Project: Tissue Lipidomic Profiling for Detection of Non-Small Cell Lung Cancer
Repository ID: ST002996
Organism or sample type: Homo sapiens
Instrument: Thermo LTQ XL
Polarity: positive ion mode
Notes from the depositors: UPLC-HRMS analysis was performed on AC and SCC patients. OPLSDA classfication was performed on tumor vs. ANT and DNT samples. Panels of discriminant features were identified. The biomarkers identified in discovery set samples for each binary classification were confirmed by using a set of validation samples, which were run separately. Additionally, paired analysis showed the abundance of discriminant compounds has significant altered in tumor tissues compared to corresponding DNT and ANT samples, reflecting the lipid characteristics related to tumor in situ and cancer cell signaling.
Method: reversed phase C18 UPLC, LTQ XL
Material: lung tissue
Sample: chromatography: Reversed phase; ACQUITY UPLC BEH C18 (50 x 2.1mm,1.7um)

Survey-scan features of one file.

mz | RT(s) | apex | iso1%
843.5124 | 339 | 3.7e5 | -
686.4756 | 339 | 2.9e5 | -
139.9877 | 339 | 2.5e5 | -
417.7397 | 339 | 2.2e5 | -
156.0767 | 339 | 2.1e5 | -
492.3233 | 339 | 1.6e5 | -
167.0126 | 339 | 1.5e5 | -
429.3721 | 341 | 1.8e6 | 35
649.5190 | 341 | 1.1e6 | 38
698.5561 | 341 | 1.0e6 | 40
383.3300 | 341 | 9.2e5 | 33
720.4946 | 341 | 4.3e5 | -
386.3498 | 341 | 3.4e5 | -
780.6479 | 341 | 3.1e5 | -
806.4436 | 341 | 3.0e5 | -
126.0550 | 341 | 2.3e5 | -
172.3879 | 341 | 2.2e5 | -
827.5422 | 341 | 1.7e5 | -
512.1974 | 341 | 1.7e5 | -
716.5205 | 343 | 1.6e6 | 54
780.6264 | 343 | 1.0e6 | -
689.6201 | 343 | 8.3e5 | 50
780.6118 | 343 | 7.5e5 | 40
689.6069 | 343 | 6.5e5 | -
750.5653 | 343 | 5.6e5 | -
881.5167 | 343 | 5.6e5 | 52
189.1365 | 343 | 3.5e5 | -
800.5801 | 343 | 3.4e5 | -
530.4405 | 343 | 2.7e5 | -
803.5971 | 343 | 2.6e5 | -
547.3986 | 343 | 2.1e5 | -
119.0898 | 343 | 2.1e5 | -
602.5166 | 343 | 1.9e5 | -
694.4794 | 343 | 1.6e5 | -
688.4911 | 344 | 1.0e6 | -
818.5648 | 344 | 8.1e5 | 53
736.5841 | 344 | 7.3e5 | -
806.4656 | 344 | 6.4e5 | -
756.4598 | 344 | 4.9e5 | -
201.6403 | 344 | 4.7e5 | -
751.5658 | 344 | 4.5e5 | -
662.5098 | 344 | 3.7e5 | -
695.5274 | 344 | 3.2e5 | -
827.6595 | 344 | 3.1e5 | -
195.1366 | 344 | 2.5e5 | -
201.8911 | 344 | 2.1e5 | -
752.5574 | 346 | 7.7e5 | 47
780.4554 | 346 | 4.2e5 | -
427.2508 | 346 | 3.8e5 | -
496.4719 | 346 | 3.7e5 | -
324.2165 | 346 | 2.6e5 | -
478.4611 | 346 | 2.2e5 | -
102.1244 | 348 | 1.4e6 | -
585.5628 | 348 | 6.8e5 | -
781.6301 | 348 | 5.5e5 | -
652.5492 | 348 | 5.0e5 | -
554.5137 | 348 | 4.8e5 | 45
436.3417 | 348 | 3.3e5 | -
425.3773 | 348 | 2.4e5 | -
913.4478 | 348 | 2.2e5 | -
413.2654 | 348 | 2.2e5 | -
371.3150 | 348 | 1.6e5 | -
225.2089 | 349 | 3.6e5 | -
828.6061 | 349 | 2.8e5 | -
388.2536 | 349 | 1.6e5 | -
125.0709 | 349 | 1.6e5 | -
118.0863 | 351 | 2.7e6 | -
747.5976 | 351 | 7.0e5 | -
239.2244 | 351 | 5.1e5 | -
729.5824 | 351 | 4.8e5 | -
723.5886 | 351 | 4.5e5 | -
710.5480 | 351 | 3.4e5 | -
102.1168 | 351 | 2.9e5 | -
493.4080 | 351 | 2.5e5 | -
464.3731 | 351 | 2.1e5 | -
141.0657 | 351 | 1.7e5 | -
241.2216 | 351 | 1.7e5 | -
652.4999 | 351 | 1.1e5 | -
584.5596 | 353 | 1.4e6 | -
814.5691 | 353 | 4.9e5 | -
826.5455 | 353 | 4.2e5 | -
230.2475 | 353 | 1.3e5 | -
172.1523 | 353 | 1.1e5 | -
117.1468 | 354 | 2.5e6 | -
429.4043 | 354 | 4.6e5 | -
755.6007 | 354 | 3.1e5 | -
102.1559 | 354 | 2.1e5 | -
713.5195 | 354 | 1.4e5 | -
840.5717 | 356 | 2.1e6 | -
664.5250 | 356 | 8.3e5 | 43
104.1346 | 356 | 6.0e5 | -
695.4865 | 356 | 1.7e5 | -
158.1539 | 356 | 1.6e5 | -
824.5465 | 358 | 2.7e5 | -
102.0999 | 358 | 2.3e5 | -
102.1384 | 358 | 2.1e5 | -
213.1595 | 358 | 1.9e5 | -
216.1592 | 358 | 1.6e5 | -
250.3156 | 358 | 1.5e5 | -
102.1244 | 359 | 1.4e6 | -
820.5213 | 359 | 1.1e6 | -
523.4714 | 359 | 8.8e5 | 28
754.5942 | 359 | 8.1e5 | -
195.6404 | 359 | 5.0e5 | -
907.5286 | 359 | 4.0e5 | -
872.6119 | 359 | 3.7e5 | 43
841.6166 | 359 | 3.4e5 | 66
748.6039 | 359 | 3.4e5 | -
100.3964 | 359 | 2.5e5 | -
195.8912 | 359 | 2.3e5 | -
172.0966 | 359 | 2.1e5 | -
504.4766 | 359 | 2.0e5 | -
856.4774 | 359 | 1.5e5 | -
506.4203 | 359 | 1.3e5 | -
102.1310 | 361 | 1.5e6 | -
810.6015 | 361 | 1.1e6 | -
712.5120 | 361 | 4.2e5 | -
522.4878 | 361 | 3.0e5 | -
882.4913 | 361 | 2.6e5 | -
100.2838 | 361 | 2.4e5 | -
939.4645 | 361 | 2.3e5 | -
340.2592 | 361 | 2.1e5 | -
197.1647 | 361 | 1.9e5 | -
122.0713 | 361 | 1.6e5 | -
117.1405 | 361 | 1.5e5 | -
311.3134 | 361 | 1.3e5 | -
195.1224 | 361 | 1.2e5 | -
560.5024 | 361 | 1.1e5 | -
636.4947 | 363 | 9.4e5 | 38
100.2856 | 363 | 4.9e5 | -
116.1476 | 363 | 2.5e5 | -
787.5197 | 363 | 2.2e5 | -
293.1887 | 363 | 2.1e5 | -
139.1228 | 363 | 1.6e5 | -
753.5877 | 363 | 1.6e5 | -
116.1072 | 363 | 1.4e5 | -
170.1173 | 363 | 1.3e5 | -
195.0875 | 363 | 1.1e5 | -
409.3821 | 363 | 1.1e5 | -
103.1119 | 363 | 1.1e5 | -
816.5864 | 364 | 1.6e6 | 49
882.5974 | 364 | 1.4e6 | 61
368.3880 | 364 | 1.1e6 | 24
471.4514 | 364 | 4.1e5 | -
534.4874 | 364 | 2.4e5 | -
908.5340 | 364 | 2.2e5 | -
335.2573 | 364 | 2.1e5 | -
761.5896 | 364 | 2.1e5 | -
182.0090 | 364 | 1.9e5 | -
186.1850 | 364 | 1.6e5 | -
236.1672 | 364 | 1.3e5 | -
138.0172 | 364 | 1.1e5 | -
103.1249 | 366 | 9.7e5 | -
734.4942 | 366 | 9.2e5 | 43
791.5402 | 366 | 4.2e5 | -
453.3430 | 366 | 3.9e5 | -
502.4461 | 366 | 1.8e5 | -
697.5284 | 366 | 1.2e5 | -
552.4973 | 368 | 3.2e5 | -
816.6330 | 368 | 2.3e5 | -
857.5149 | 368 | 2.3e5 | -
344.2276 | 368 | 1.5e5 | -
797.5810 | 368 | 1.5e5 | -
740.5574 | 369 | 2.6e6 | 54
721.5020 | 369 | 8.2e5 | -
102.1002 | 369 | 1.8e5 | -
398.2320 | 369 | 1.8e5 | -
311.2577 | 369 | 1.5e5 | -
345.0864 | 369 | 1.3e5 | -
928.5870 | 371 | 8.2e5 | 63
607.3892 | 371 | 3.6e5 | -
528.4620 | 371 | 2.8e5 | -
102.1387 | 371 | 2.4e5 | -
228.2319 | 371 | 2.2e5 | -
425.3774 | 371 | 1.7e5 | -
694.4967 | 371 | 1.5e5 | -
446.3718 | 371 | 1.4e5 | -
771.5163 | 373 | 1.4e6 | -
714.5410 | 373 | 6.3e5 | -
651.5345 | 373 | 5.9e5 | 34
366.1389 | 373 | 4.6e5 | -
911.5615 | 373 | 3.0e5 | -
102.1354 | 373 | 2.9e5 | -
708.5092 | 373 | 2.0e5 | -
728.5561 | 373 | 1.8e5 | -
738.5306 | 374 | 1.0e6 | -
478.3887 | 374 | 3.8e5 | -
556.5296 | 374 | 1.6e5 | -
340.3479 | 374 | 1.3e5 | -
554.5130 | 374 | 1.2e5 | -
900.5979 | 374 | 1.2e5 | -
861.5459 | 376 | 2.9e6 | 56
822.5981 | 376 | 2.7e6 | 52
102.1326 | 376 | 6.7e5 | -
573.4903 | 376 | 4.1e5 | -
914.5704 | 376 | 1.7e5 | -
797.5307 | 378 | 9.3e5 | 56
820.5821 | 378 | 6.2e5 | -
102.1337 | 378 | 3.6e5 | -
543.5439 | 378 | 2.3e5 | -
744.4837 | 378 | 2.2e5 | -
884.5344 | 378 | 1.5e5 | -
102.1315 | 379 | 1.5e6 | -
586.4371 | 379 | 8.7e5 | 39
696.4965 | 379 | 6.7e5 | 43
822.5275 | 379 | 6.5e5 | -
687.5572 | 379 | 5.9e5 | 40
385.2727 | 379 | 4.3e5 | -
431.3880 | 379 | 4.3e5 | 38
1046.6544 | 379 | 3.2e5 | -
843.5940 | 379 | 3.2e5 | -
686.5535 | 379 | 2.4e5 | -
673.5422 | 379 | 2.3e5 | -
769.4976 | 379 | 2.3e5 | -
688.5270 | 379 | 2.2e5 | 51
537.5343 | 379 | 2.1e5 | -
502.2923 | 379 | 2.0e5 | -
773.5736 | 379 | 1.8e5 | -
718.5744 | 379 | 1.6e5 | -
829.6746 | 379 | 1.2e5 | -
572.4874 | 381 | 1.0e6 | -
549.4117 | 381 | 6.0e5 | 38
566.4264 | 381 | 3.8e5 | -
1192.8005 | 381 | 3.5e5 | 84
778.5715 | 381 | 3.3e5 | 62
566.5501 | 381 | 2.6e5 | -
554.4769 | 381 | 2.2e5 | -
165.0909 | 381 | 1.9e5 | -
341.3045 | 381 | 1.9e5 | -
337.3288 | 381 | 1.5e5 | -
1024.6754 | 383 | 1.7e6 | 61
806.4881 | 383 | 1.7e6 | -
860.6031 | 383 | 1.4e6 | -
835.5911 | 383 | 1.1e6 | -
844.5243 | 383 | 7.8e5 | 57
614.5342 | 383 | 7.3e5 | 40
806.6679 | 383 | 7.0e5 | -
628.5508 | 383 | 5.5e5 | 42
355.2834 | 383 | 5.4e5 | -
102.1355 | 383 | 2.3e5 | -
718.5834 | 383 | 1.8e5 | -
312.3621 | 383 | 1.2e5 | -
848.6137 | 384 | 2.1e6 | 56
1194.8158 | 384 | 1.6e6 | 78
716.5542 | 384 | 7.7e5 | -
842.5862 | 384 | 6.6e5 | -
692.5760 | 384 | 5.6e5 | -
201.6403 | 384 | 4.1e5 | -
383.3146 | 384 | 2.9e5 | -
182.0090 | 384 | 2.0e5 | -
201.8910 | 384 | 1.9e5 | -
389.3044 | 386 | 3.3e5 | -
736.5843 | 386 | 2.4e5 | -
494.4839 | 386 | 1.7e5 | -
144.1017 | 386 | 1.5e5 | -
707.5816 | 388 | 2.3e6 | -
726.5050 | 388 | 3.5e5 | -
117.1386 | 388 | 2.3e5 | -
266.5356 | 388 | 2.0e5 | -
731.0334 | 389 | 8.0e5 | -
1082.8151 | 389 | 3.5e5 | -
743.5323 | 391 | 4.0e5 | -
706.4841 | 393 | 2.1e6 | -
728.5181 | 393 | 2.1e6 | 41
703.3644 | 393 | 5.7e5 | -
891.5771 | 393 | 4.8e5 | -
703.7650 | 393 | 4.5e5 | -
703.7098 | 394 | 8.1e5 | -
727.5628 | 394 | 7.1e5 | -
703.7831 | 394 | 6.1e5 | -
1083.7975 | 394 | 4.3e5 | -
732.0164 | 394 | 3.8e5 | -
199.1802 | 394 | 3.4e5 | -
179.0636 | 394 | 3.1e5 | -
750.5628 | 396 | 2.8e6 | 51
492.4767 | 396 | 2.0e6 | 40
313.2729 | 396 | 1.4e6 | 24
703.0766 | 396 | 4.9e5 | -
102.0917 | 396 | 2.1e5 | -
703.6738 | 397 | 1.8e6 | 46
803.4985 | 397 | 5.6e5 | -
1081.8152 | 397 | 5.2e5 | 85
176.0150 | 397 | 4.9e5 | -
744.4943 | 397 | 4.1e5 | -
176.3848 | 397 | 2.6e5 | -
184.0646 | 399 | 1.2e6 | -
176.0193 | 399 | 6.6e5 | -
685.5654 | 399 | 5.7e5 | 59
176.2637 | 399 | 5.0e5 | -
159.0414 | 399 | 4.6e5 | -
761.1992 | 399 | 4.4e5 | -
176.3890 | 399 | 4.4e5 | -
176.2595 | 399 | 3.9e5 | -
768.5135 | 399 | 2.9e5 | -
798.5974 | 399 | 2.9e5 | -
703.6916 | 401 | 1.4e6 | -
175.8919 | 401 | 1.4e6 | 19
176.6324 | 401 | 7.4e5 | -
704.0844 | 401 | 6.5e5 | -
176.1426 | 401 | 6.2e5 | -
502.4978 | 401 | 3.9e5 | -
179.4575 | 401 | 3.2e5 | -
176.8833 | 401 | 3.1e5 | -
176.5140 | 401 | 2.3e5 | -
706.4709 | 402 | 2.8e6 | 42
753.5592 | 402 | 3.9e5 | -
185.4897 | 402 | 2.9e5 | -
776.5787 | 404 | 2.5e6 | 73
185.3744 | 404 | 5.0e5 | -
185.3701 | 404 | 3.5e5 | -
179.4611 | 404 | 3.0e5 | -
613.5181 | 406 | 1.1e6 | 40
760.1985 | 406 | 1.1e6 | -
890.5744 | 406 | 1.0e6 | -
184.0656 | 406 | 9.4e5 | -
884.6122 | 406 | 8.6e5 | -
844.6139 | 406 | 8.6e5 | 73
770.0301 | 406 | 5.8e5 | -
762.1981 | 406 | 4.9e5 | 53
873.5447 | 406 | 4.0e5 | -
185.5096 | 406 | 2.6e5 | -
585.5225 | 407 | 3.2e5 | -
877.5622 | 407 | 2.8e5 | -
776.5488 | 409 | 1.8e6 | 24
716.5651 | 409 | 1.7e6 | 47
721.5814 | 409 | 1.1e6 | 45
732.6582 | 409 | 1.0e6 | -
768.5867 | 411 | 2.3e6 | 47
754.5338 | 411 | 1.8e6 | 42
183.1365 | 411 | 1.0e6 | -
883.6873 | 411 | 7.4e5 | 69
185.0571 | 411 | 6.0e5 | -
755.5752 | 411 | 6.0e5 | -
833.6706 | 411 | 5.9e5 | -
698.5562 | 411 | 5.7e5 | -
782.8123 | 411 | 5.3e5 | -
184.0772 | 411 | 3.1e5 | -
189.3671 | 411 | 3.0e5 | -
732.4970 | 412 | 2.6e6 | -
102.1320 | 412 | 7.6e5 | -
871.5670 | 412 | 5.8e5 | 59
611.5385 | 412 | 5.0e5 | 60
885.6162 | 412 | 4.8e5 | -
189.2314 | 412 | 3.7e5 | -
368.4244 | 412 | 2.5e5 | -
195.6403 | 414 | 1.5e6 | 18
820.5215 | 414 | 8.0e5 | 60
195.8911 | 414 | 7.1e5 | -
195.7679 | 414 | 6.4e5 | -
755.6056 | 414 | 6.4e5 | -
189.2357 | 414 | 5.9e5 | -
195.7634 | 414 | 3.9e5 | -
782.7050 | 416 | 1.1e6 | -
787.5796 | 416 | 7.2e5 | -
731.5172 | 416 | 4.9e5 | -
700.2317 | 416 | 4.7e5 | -
183.3873 | 416 | 4.4e5 | -
663.4513 | 416 | 3.4e5 | -
144.9820 | 416 | 2.7e5 | -
798.5262 | 417 | 8.0e5 | -
830.5642 | 417 | 7.7e5 | -
121.1223 | 417 | 4.8e5 | -
202.1440 | 419 | 4.9e5 | -
192.6075 | 419 | 4.1e5 | -
192.6031 | 419 | 3.8e5 | -
280.2629 | 419 | 3.3e5 | -
192.7304 | 419 | 2.7e5 | -
754.5728 | 421 | 1.2e6 | -
661.5252 | 421 | 9.2e5 | 37
797.5266 | 421 | 6.9e5 | -
563.5022 | 421 | 3.2e5 | -
341.3045 | 422 | 4.5e5 | -
186.3480 | 422 | 3.9e5 | -
186.3440 | 422 | 3.2e5 | -
195.7447 | 422 | 2.8e5 | -
121.0284 | 422 | 2.4e5 | -
924.2680 | 424 | 2.6e6 | 92
780.5882 | 424 | 9.3e5 | -
699.5145 | 424 | 3.7e5 | -
928.5886 | 425 | 2.3e6 | 64
179.0636 | 425 | 3.0e5 | -
186.4764 | 425 | 2.4e5 | -
911.5595 | 427 | 7.9e5 | -
796.5212 | 427 | 7.9e5 | -
652.5354 | 427 | 7.6e5 | -
453.3435 | 427 | 3.4e5 | -
859.6899 | 429 | 1.3e6 | 49
189.8912 | 430 | 8.0e5 | -
786.0241 | 430 | 8.0e5 | -
589.5177 | 430 | 5.2e5 | -
737.5906 | 430 | 5.0e5 | -
189.6404 | 432 | 1.9e6 | 19
337.2729 | 432 | 1.5e6 | 22
698.5072 | 432 | 9.9e5 | -
664.4880 | 432 | 6.6e5 | -
758.3538 | 432 | 6.5e5 | -
816.5507 | 432 | 4.8e5 | -
758.4553 | 434 | 2.8e6 | -
758.6996 | 434 | 2.2e6 | 43
651.5341 | 434 | 1.9e6 | -
